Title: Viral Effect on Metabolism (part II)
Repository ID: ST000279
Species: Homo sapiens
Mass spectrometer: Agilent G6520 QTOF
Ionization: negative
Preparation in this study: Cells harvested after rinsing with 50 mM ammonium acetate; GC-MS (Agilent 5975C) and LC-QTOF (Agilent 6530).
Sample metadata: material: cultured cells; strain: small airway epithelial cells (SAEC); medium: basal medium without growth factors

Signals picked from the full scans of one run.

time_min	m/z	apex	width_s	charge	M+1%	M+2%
11.06	337.233	1.8e3	118	-	-	-
11.06	275.054	1.6e3	7	-	-	-
11.06	328.894	1.1e3	30	-	-	-
11.08	546.824	1.5e3	30	-	-	-
11.08	518.955	1.3e3	18	-	-	-
11.08	162.962	1.2e3	48	-	-	-
11.09	450.976	2.2e3	17	-	-	-
11.09	218.987	1.5e3	28	-	-	-
11.09	358.166	1.3e3	8	-	-	-
11.09	261.127	1.3e3	20	-	-	-
11.11	246.898	2.0e3	50	-	-	-
11.11	304.933	1.3e3	12	-	-	-
11.11	220.946	1.3e3	15	-	-	-
11.13	222.931	2.0e3	36	-	-	-
11.13	562.802	1.2e3	32	-	-	-
11.14	280.978	3.1e3	123	-	-	-
11.14	269.040	1.9e3	16	-	-	-
11.14	330.982	1.6e3	34	-	-	-
11.14	382.987	1.6e3	44	-	-	-
11.14	165.018	1.3e3	12	-	-	-
11.14	334.137	1.3e3	30	-	-	-
11.16	199.168	1.3e3	14	-	-	-
11.16	497.277	1.1e3	35	-	-	-
11.18	156.955	2.6e3	62	-	-	-
11.18	269.246	1.1e3	41	-	-	-
11.19	354.856	1.3e3	83	-	-	-
11.23	276.942	1.7e3	44	-	-	-
11.23	341.053	1.5e3	6	-	-	-
11.23	261.063	1.3e3	10	-	-	-
11.24	353.182	1.3e3	20	-	-	-
11.26	412.993	1.8e3	36	-	-	-
11.26	143.021	1.6e3	132	-	-	-
11.26	518.961	1.4e3	44	-	-	-
11.26	444.971	1.3e3	53	-	-	-
11.26	466.958	1.2e3	46	-	-	-
11.28	244.906	1.9e3	30	-	-	-
11.28	371.074	1.3e3	30	-	-	-
11.28	394.977	1.2e3	46	-	-	-
11.29	194.940	2.0e3	42	-	-	-
11.29	329.066	1.5e3	9	-	-	-
11.31	275.056	1.4e3	16	-	-	-
11.31	427.013	1.3e3	12	-	-	-
11.33	211.064	1.7e3	141	-	-	-
11.33	222.931	1.4e3	13	-	-	-
11.33	174.954	1.2e3	25	-	-	-
11.34	143.107	2.0e3	134	-	-	-
11.34	478.968	1.5e3	26	-	-	-
11.34	463.284	1.4e3	6	-	-	-
11.36	350.868	2.4e3	75	-	-	-
11.36	217.004	1.5e3	14	-	-	-
11.36	178.982	1.4e3	91	-	-	-
11.36	419.158	1.3e3	9	-	-	-
11.36	475.296	1.2e3	41	-	-	-
11.38	289.075	3.1e3	8	-	-	-
11.38	225.080	1.9e3	74	-	-	-
11.38	417.269	1.4e3	32	-	-	-
11.38	273.039	1.4e3	10	-	-	-
11.38	495.274	1.1e3	34	-	-	-
11.39	249.034	3.9e3	45	-	-	-
11.39	274.055	2.2e3	30	-	-	-
11.39	343.128	1.3e3	22	-	-	-
11.41	291.097	2.2e3	22	-	-	-
11.43	345.073	2.1e3	16	-	-	-
11.43	416.841	2.1e3	62	-	-	-
11.43	371.183	1.2e3	64	-	-	-
11.43	245.053	1.1e3	7	-	-	-
11.44	432.264	1.6e3	63	-	-	-
11.44	326.906	1.3e3	10	-	-	-
11.44	323.198	1.2e3	9	-	-	-
11.46	192.069	2.0e3	21	-	-	-
11.46	276.944	1.6e3	11	-	-	-
11.46	341.039	1.2e3	8	-	-	-
11.46	320.907	1.1e3	21	-	-	-
11.48	209.069	3.0e3	141	-	-	-
11.48	286.912	2.4e3	20	-	-	-
11.48	307.028	2.2e3	71	-	-	-
11.48	430.972	1.3e3	41	-	-	-
11.49	400.862	1.7e3	9	-	-	-
11.51	373.000	2.0e3	26	-	-	-
11.51	225.083	1.7e3	9	-	-	-
11.51	319.087	1.6e3	7	-	-	-
11.51	497.274	1.2e3	27	-	-	-
11.51	351.088	1.2e3	25	-	-	-
11.53	360.987	2.1e3	73	-	-	-
11.53	276.942	1.5e3	50	-	-	-
11.53	513.293	1.5e3	20	-	-	-
11.53	165.020	1.4e3	24	-	-	-
11.53	276.052	1.3e3	7	-	-	-
11.53	255.022	1.3e3	13	-	-	-
11.54	243.075	2.5e3	57	-	-	-
11.54	302.946	2.3e3	71	-	-	-
11.54	608.383	1.4e3	71	-	-	-
11.54	349.036	1.4e3	31	-	-	-
11.56	489.288	2.1e3	15	-	-	-
11.56	394.976	1.3e3	29	-	-	-
11.56	494.966	1.2e3	20	-	-	-
11.58	310.877	3.8e3	75	-	-	-
11.58	358.168	1.8e3	29	-	-	-
11.59	384.952	1.5e3	58	-	-	-
11.59	463.293	1.4e3	9	-	-	-
